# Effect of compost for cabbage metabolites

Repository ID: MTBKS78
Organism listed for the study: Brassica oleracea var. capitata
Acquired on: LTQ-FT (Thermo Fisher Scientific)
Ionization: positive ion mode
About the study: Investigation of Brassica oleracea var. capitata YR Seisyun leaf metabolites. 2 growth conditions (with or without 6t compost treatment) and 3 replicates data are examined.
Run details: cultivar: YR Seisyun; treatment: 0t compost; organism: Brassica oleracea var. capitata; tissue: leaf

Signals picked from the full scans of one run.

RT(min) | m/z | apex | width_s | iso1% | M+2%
48.24 | 539.619 | 1.3e4 | 43 | - | -
48.24 | 379.045 | 1.0e4 | 30 | - | -
48.24 | 304.644 | 1.0e4 | 40 | - | -
48.26 | 309.997 | 2.5e4 | 8 | - | -
48.26 | 117.589 | 1.6e4 | 25 | - | -
48.26 | 663.453 | 1.1e4 | 38 | - | -
48.26 | 1140.574 | 1.1e4 | 56 | - | -
48.29 | 266.232 | 2.7e4 | 15 | - | -
48.29 | 249.206 | 1.4e4 | 22 | - | -
48.29 | 497.111 | 1.3e4 | 31 | - | -
48.29 | 1125.722 | 9.1e3 | 12 | - | -
48.29 | 223.496 | 8.7e3 | 26 | - | -
48.32 | 608.268 | 1.0e4 | 15 | - | -
48.32 | 716.508 | 1.0e4 | 12 | - | -
48.32 | 1101.633 | 9.0e3 | 23 | - | -
48.35 | 188.019 | 3.1e4 | 26 | - | -
48.35 | 382.029 | 3.1e4 | 37 | - | -
48.35 | 327.271 | 2.8e4 | 8 | - | -
48.35 | 726.377 | 2.3e4 | 10 | - | -
48.35 | 378.018 | 1.6e4 | 13 | - | -
48.35 | 1125.609 | 1.5e4 | 163 | - | -
48.35 | 723.460 | 1.1e4 | 18 | - | -
48.37 | 309.997 | 2.3e4 | 30 | - | -
48.37 | 1119.768 | 9.5e3 | 33 | - | -
48.40 | 1102.770 | 9.9e3 | 13 | - | -
48.43 | 188.017 | 2.5e4 | 51 | - | -
48.43 | 117.590 | 1.4e4 | 45 | - | -
48.46 | 643.588 | 1.2e4 | 25 | - | -
48.49 | 381.035 | 4.3e4 | 27 | - | -
48.49 | 716.597 | 1.4e4 | 43 | - | -
48.49 | 818.913 | 1.2e4 | 20 | - | -
48.49 | 1127.692 | 1.2e4 | 17 | - | -
48.49 | 1122.643 | 1.0e4 | 58 | - | -
48.49 | 595.472 | 9.8e3 | 22 | - | -
48.51 | 716.534 | 4.1e4 | 53 | - | -
48.51 | 308.000 | 3.6e4 | 22 | - | -
48.51 | 541.281 | 3.6e4 | 20 | - | -
48.51 | 188.019 | 3.2e4 | 23 | - | -
48.51 | 327.271 | 2.9e4 | 8 | - | -
48.51 | 380.038 | 2.8e4 | 22 | - | -
48.51 | 378.018 | 1.5e4 | 13 | - | -
48.51 | 235.174 | 1.3e4 | 97 | - | -
48.54 | 469.353 | 2.8e4 | 27 | - | -
48.54 | 189.018 | 1.9e4 | 18 | - | -
48.54 | 609.238 | 8.6e3 | 51 | - | -
48.54 | 562.362 | 8.4e3 | 10 | - | -
48.57 | 1325.843 | 1.8e4 | 30 | - | -
48.57 | 738.549 | 1.7e4 | 38 | - | -
48.57 | 1432.127 | 1.5e4 | 18 | 74 | -
48.57 | 640.286 | 1.2e4 | 7 | - | -
48.57 | 519.139 | 9.2e3 | 22 | - | -
48.60 | 716.584 | 2.9e4 | 23 | 40 | -
48.60 | 358.285 | 1.6e4 | 40 | - | -
48.60 | 699.451 | 1.6e4 | 17 | - | -
48.60 | 540.622 | 9.3e3 | 13 | - | -
48.65 | 726.344 | 2.6e4 | 41 | - | -
48.65 | 1324.840 | 1.9e4 | 38 | - | -
48.65 | 663.410 | 1.5e4 | 15 | - | -
48.65 | 703.213 | 9.5e3 | 37 | - | -
48.65 | 223.497 | 9.2e3 | 20 | - | -
48.68 | 698.447 | 4.3e4 | 20 | - | -
48.68 | 382.029 | 2.9e4 | 8 | - | -
48.68 | 693.420 | 2.7e4 | 12 | - | -
48.68 | 710.447 | 2.0e4 | 8 | - | -
48.68 | 1118.763 | 1.1e4 | 39 | - | -
48.68 | 716.510 | 1.0e4 | 18 | - | -
48.68 | 304.646 | 1.0e4 | 63 | - | -
48.71 | 235.165 | 1.8e4 | 18 | - | -
48.71 | 358.275 | 1.4e4 | 33 | - | -
48.71 | 189.020 | 9.0e3 | 27 | - | -
48.74 | 189.018 | 1.7e4 | 20 | - | -
48.76 | 717.537 | 1.8e4 | 46 | - | -
48.76 | 898.631 | 1.5e4 | 23 | - | -
48.76 | 269.815 | 1.4e4 | 20 | - | -
48.76 | 1101.632 | 1.3e4 | 18 | - | -
48.76 | 717.555 | 1.2e4 | 55 | - | -
48.76 | 269.813 | 1.2e4 | 32 | - | -
48.76 | 1140.585 | 1.1e4 | 20 | - | -
48.76 | 727.348 | 1.1e4 | 20 | - | -
48.79 | 378.048 | 1.1e4 | 97 | - | -
48.79 | 430.371 | 8.4e3 | 18 | - | -
48.82 | 609.291 | 3.5e4 | 13 | - | -
48.82 | 726.376 | 2.2e4 | 13 | - | -
48.82 | 716.584 | 1.9e4 | 6 | - | -
48.82 | 1125.726 | 1.3e4 | 17 | - | -
48.82 | 1123.795 | 1.1e4 | 31 | - | -
48.82 | 378.018 | 9.7e3 | 16 | - | -
48.85 | 327.271 | 2.7e4 | 20 | - | -
48.87 | 189.015 | 1.7e4 | 29 | - | -
48.87 | 897.628 | 1.4e4 | 20 | - | -
48.87 | 1043.656 | 1.3e4 | 28 | - | -
48.87 | 540.602 | 9.5e3 | 8 | - | -
48.87 | 569.829 | 8.3e3 | 20 | - | -
48.90 | 189.017 | 1.8e4 | 38 | - | -
48.90 | 812.517 | 1.6e4 | 11 | - | -
48.90 | 850.251 | 1.2e4 | 58 | - | -
48.90 | 376.021 | 1.2e4 | 18 | - | -
48.90 | 810.938 | 9.3e3 | 19 | - | -
48.93 | 1124.721 | 3.6e4 | 84 | - | -
48.93 | 493.117 | 3.1e4 | 48 | - | -
48.93 | 382.029 | 3.1e4 | 10 | - | -
48.93 | 1060.680 | 1.2e4 | 32 | - | -
48.95 | 818.914 | 1.3e4 | 26 | - | -
48.95 | 1124.540 | 8.5e3 | 30 | - | -
48.98 | 188.019 | 2.7e4 | 25 | - | -
48.98 | 345.282 | 1.7e4 | 19 | - | -
48.98 | 1125.617 | 1.4e4 | 19 | - | -
49.01 | 810.436 | 1.2e4 | 74 | - | -
49.04 | 495.114 | 3.5e4 | 145 | - | -
49.04 | 308.000 | 3.0e4 | 8 | - | -
49.04 | 469.353 | 2.6e4 | 21 | - | -
49.06 | 309.997 | 3.1e4 | 17 | - | -
49.06 | 235.165 | 2.6e4 | 13 | - | -
49.06 | 380.038 | 2.2e4 | 22 | - | -
49.06 | 117.589 | 1.5e4 | 44 | - | -
49.06 | 595.472 | 1.1e4 | 11 | - | -
49.06 | 223.497 | 1.1e4 | 40 | - | -
49.06 | 1139.694 | 1.0e4 | 16 | - | -
49.09 | 561.818 | 2.1e4 | 86 | - | -
49.09 | 117.590 | 1.7e4 | 41 | - | -
49.12 | 266.232 | 2.4e4 | 19 | - | -
49.12 | 608.391 | 1.7e4 | 12 | 48 | -
49.12 | 1140.578 | 1.5e4 | 79 | - | -
49.12 | 727.349 | 1.5e4 | 17 | - | -
49.12 | 304.646 | 1.1e4 | 22 | - | -
49.14 | 308.000 | 3.6e4 | 15 | - | -
49.14 | 382.029 | 3.1e4 | 21 | - | -
49.14 | 188.019 | 3.0e4 | 36 | - | -
49.14 | 327.271 | 2.4e4 | 30 | - | -
49.14 | 623.286 | 2.3e4 | 34 | - | -
49.17 | 1085.690 | 1.4e4 | 9 | - | -
49.17 | 1101.765 | 1.1e4 | 63 | - | -
49.17 | 717.526 | 9.3e3 | 17 | - | -
49.17 | 693.448 | 9.2e3 | 17 | - | -
49.20 | 430.371 | 1.2e4 | 33 | - | -
49.20 | 376.022 | 9.5e3 | 17 | - | -
49.25 | 630.191 | 1.9e4 | 93 | - | -
49.25 | 608.267 | 9.1e3 | 14 | - | -
49.27 | 541.281 | 2.6e4 | 25 | - | -
49.27 | 117.590 | 1.2e4 | 46 | - | -
49.27 | 740.522 | 1.2e4 | 30 | - | -
49.30 | 189.019 | 1.7e4 | 17 | - | -
49.30 | 377.046 | 1.1e4 | 50 | - | -
49.30 | 695.465 | 1.1e4 | 38 | - | -
49.32 | 469.353 | 2.9e4 | 291 | - | -
49.32 | 716.524 | 1.6e4 | 28 | - | -
49.35 | 266.232 | 1.9e4 | 32 | - | -
49.35 | 782.570 | 1.6e4 | 37 | - | -
49.35 | 1495.778 | 1.5e4 | 31 | - | -
49.37 | 382.029 | 3.6e4 | 35 | - | -
49.37 | 493.117 | 3.5e4 | 58 | - | -
49.37 | 188.018 | 3.2e4 | 78 | - | -
49.37 | 235.165 | 2.9e4 | 20 | - | -
49.37 | 984.588 | 1.8e4 | 11 | - | -
49.37 | 379.044 | 1.4e4 | 11 | - | -
49.37 | 363.181 | 1.2e4 | 56 | - | -
49.37 | 363.174 | 1.1e4 | 42 | - | -
49.37 | 1140.697 | 1.0e4 | 22 | - | -
49.37 | 562.362 | 8.9e3 | 36 | - | -
49.40 | 308.000 | 3.3e4 | 9 | - | -
49.40 | 189.015 | 1.7e4 | 18 | - | -
49.40 | 345.281 | 1.6e4 | 14 | - | -
49.40 | 1125.724 | 1.3e4 | 29 | - | -
49.40 | 359.749 | 1.3e4 | 63 | - | -
49.40 | 539.598 | 1.0e4 | 13 | - | -
49.43 | 309.997 | 2.4e4 | 16 | - | -
49.43 | 812.517 | 1.7e4 | 10 | - | -
49.43 | 539.623 | 1.3e4 | 16 | - | -
49.43 | 810.436 | 1.0e4 | 24 | 87 | -
49.45 | 726.344 | 1.9e4 | 24 | - | -
49.45 | 1316.741 | 1.2e4 | 32 | - | -
49.48 | 403.232 | 2.1e4 | 5 | - | -
49.50 | 345.282 | 1.4e4 | 24 | - | -
49.53 | 818.915 | 1.0e4 | 25 | - | -
49.56 | 308.000 | 3.5e4 | 10 | - | -
49.56 | 235.173 | 1.2e4 | 46 | - | -
49.59 | 1104.705 | 1.1e4 | 34 | - | -
49.59 | 1139.695 | 1.0e4 | 34 | - | -
49.62 | 376.021 | 1.7e4 | 15 | - | -
49.62 | 1185.169 | 1.6e4 | 31 | - | -
49.65 | 629.193 | 2.1e4 | 53 | - | -
49.65 | 188.021 | 1.2e4 | 14 | - | -
49.67 | 1184.668 | 2.6e4 | 38 | - | -
49.70 | 1218.776 | 3.4e4 | 62 | - | -
49.70 | 586.475 | 9.9e3 | 29 | - | -
49.73 | 308.000 | 4.7e4 | 12 | - | -
49.73 | 764.566 | 1.9e4 | 34 | - | -
49.73 | 1101.632 | 1.4e4 | 54 | - | -
49.73 | 769.448 | 1.4e4 | 38 | 43 | -
49.73 | 766.500 | 1.3e4 | 33 | - | -
49.76 | 1183.665 | 3.3e4 | 39 | - | -
49.76 | 380.038 | 2.7e4 | 9 | - | -
49.76 | 309.997 | 2.4e4 | 22 | - | -
49.76 | 376.021 | 1.5e4 | 14 | - | -
49.76 | 1102.614 | 1.0e4 | 26 | - | -
49.79 | 765.519 | 3.8e4 | 33 | - | -
49.79 | 1494.003 | 3.5e4 | 27 | - | -
49.79 | 1122.536 | 2.8e4 | 38 | - | -
49.79 | 327.271 | 1.2e4 | 17 | - | -
49.79 | 378.048 | 9.4e3 | 34 | - | -
